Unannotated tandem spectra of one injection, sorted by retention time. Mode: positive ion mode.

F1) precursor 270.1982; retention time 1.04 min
mz,intensity
211.146,100
183.152,58
212.150,13
98.059,13
141.103,11
166.125,10
113.108,8
138.129,7
110.062,6
184.152,6

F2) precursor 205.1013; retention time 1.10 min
mz,intensity
118.067,100
143.074,72
146.062,46
115.056,40
117.061,36
144.081,27
142.067,25
170.062,18
130.067,17
132.083,14
159.093,11
119.071,9
91.055,8
188.072,7
133.084,5
116.055,4

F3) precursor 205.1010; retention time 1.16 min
mz,intensity
118.066,100
143.074,57
146.062,50
115.056,43
117.060,31
144.081,29
142.067,27
170.062,23
130.066,23
132.082,18
91.054,15
159.093,12
119.068,9
116.058,8
147.065,7
188.069,6
155.062,5
133.085,4

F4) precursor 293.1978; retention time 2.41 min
mz,intensity
202.110,100
145.051,51
102.091,28
123.119,16
203.113,8
99.046,7
146.052,6
120.085,6
128.108,6
228.124,5

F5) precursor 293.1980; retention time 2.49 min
mz,intensity
202.111,100
145.052,43
203.113,19
102.091,18
123.118,15
228.126,9
99.044,9
110.077,6
128.106,6

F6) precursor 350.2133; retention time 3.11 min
mz,intensity
202.109,100
145.051,47
216.124,36
143.096,22
203.116,12
159.068,11
99.043,10
120.082,9
123.116,9
324.219,9
102.092,8
228.131,8
227.142,7
245.152,7
130.066,6
101.022,5
217.133,5

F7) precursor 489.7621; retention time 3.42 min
mz,intensity
216.127,100
202.110,74
342.718,36
318.174,26
198.029,24
118.070,23
145.052,20
312.719,20
285.187,19
123.119,18
250.155,18
324.220,17
159.070,13
263.140,12
245.153,12
343.220,11
449.783,11
313.220,10
485.287,10
284.190,10
401.247,9
203.118,9

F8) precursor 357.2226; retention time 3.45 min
mz,intensity
216.125,100
202.108,53
159.067,30
145.051,27
99.043,15
143.094,14
115.042,11
123.120,11
217.127,11
324.217,8
102.090,8
250.155,6
227.138,6
242.138,5
203.116,5
284.185,4

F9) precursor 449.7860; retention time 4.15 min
mz,intensity
430.258,100
214.132,38
413.230,30
169.109,25
197.105,24
431.257,19
120.084,14
155.085,14
311.183,13
183.150,11
142.099,11
157.111,10
235.117,9
414.234,9
233.170,9
441.224,9
217.134,8
186.136,8
231.173,8
294.158,7
112.088,7
127.088,7

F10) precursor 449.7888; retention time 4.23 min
mz,intensity
430.258,100
413.230,33
214.133,29
431.257,28
197.107,24
169.110,19
112.088,17
441.225,13
231.173,10
156.093,10
183.151,10
217.134,9
311.187,9
414.238,9
155.082,8
157.108,8
154.100,7
142.100,6
186.137,6
211.146,6
302.148,6
127.087,5

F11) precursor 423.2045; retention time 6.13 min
mz,intensity
285.246,100
423.200,40
254.250,19
286.248,4

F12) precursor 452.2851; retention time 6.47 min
mz,intensity
311.263,100
312.266,20
280.269,15
281.272,4

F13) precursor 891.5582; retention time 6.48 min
mz,intensity
311.262,100
299.262,75
452.279,26
440.281,26
312.266,15
422.268,15
434.268,14
300.266,14
216.066,7
453.283,6
379.229,6
280.269,6
391.229,6
268.266,5
441.283,4

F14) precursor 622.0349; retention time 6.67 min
mz,intensity
622.029,100
540.006,20
477.989,8
393.972,6
558.014,5
455.987,4
413.977,4
475.990,4
415.976,3
331.956,3
289.942,2
541.016,2
290.930,2
269.953,2
329.956,2
351.967,2
352.953,1
299.260,1

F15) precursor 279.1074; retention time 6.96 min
mz,intensity
167.087,100
195.082,81
178.080,70
177.071,30
179.085,30
223.077,26
165.072,24
194.074,23
205.075,22
152.064,20
168.091,13
176.066,12
166.079,11
105.034,11
196.086,8
224.085,5

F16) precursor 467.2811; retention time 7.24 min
mz,intensity
327.290,100
328.294,16
296.300,14

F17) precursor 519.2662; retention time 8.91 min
mz,intensity
519.260,100
363.173,29
307.110,18
251.048,16
364.175,10
308.115,5
252.051,3
419.234,2
365.179,2

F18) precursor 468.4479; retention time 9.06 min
mz,intensity
368.351,100
311.295,65
369.357,25
312.300,14
328.321,12
102.091,5
370.353,4

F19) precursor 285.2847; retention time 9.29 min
mz,intensity
283.227,100
282.224,86
134.098,42
135.101,21
211.136,19
212.141,11
210.131,10

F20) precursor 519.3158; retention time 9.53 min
mz,intensity
519.309,100
243.137,15
309.280,9
463.251,5

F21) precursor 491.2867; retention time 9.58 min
mz,intensity
362.189,100
306.126,54
418.251,35
267.026,33
250.066,32
363.188,29
323.090,20
379.156,13
307.129,9
419.252,8
324.094,6
268.027,5
364.186,5
474.310,4

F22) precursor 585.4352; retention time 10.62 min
mz,intensity
585.431,100
219.176,61
305.191,29
249.129,16
220.180,9
267.140,9
323.205,7
203.142,7
163.116,7
306.194,6
455.294,5
529.363,5
511.357,4
250.130,4
379.267,4
173.096,3
321.187,3
473.305,3
454.282,3

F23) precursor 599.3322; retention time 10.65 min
mz,intensity
599.329,100

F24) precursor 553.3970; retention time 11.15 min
mz,intensity
497.278,100
498.284,31
441.215,21
553.390,8
499.279,5
442.218,5

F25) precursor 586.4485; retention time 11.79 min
mz,intensity
474.312,100
418.249,37
475.314,34
530.374,30
362.187,16
531.376,9
419.252,8
306.125,7
476.315,4

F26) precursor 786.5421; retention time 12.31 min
mz,intensity
124.088,100
495.265,28
551.326,27
607.391,21
123.091,20
439.202,12
125.088,11
552.330,11
496.264,8
608.394,7
440.205,6
383.143,5
663.456,5
664.457,4
122.097,4

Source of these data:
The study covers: Xanthomonas retroflexus, Paenibacillus amylolyticus
Mass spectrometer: microTOF LC
Time: 24 h
Medium: 50% tryptic soy agar
Extract: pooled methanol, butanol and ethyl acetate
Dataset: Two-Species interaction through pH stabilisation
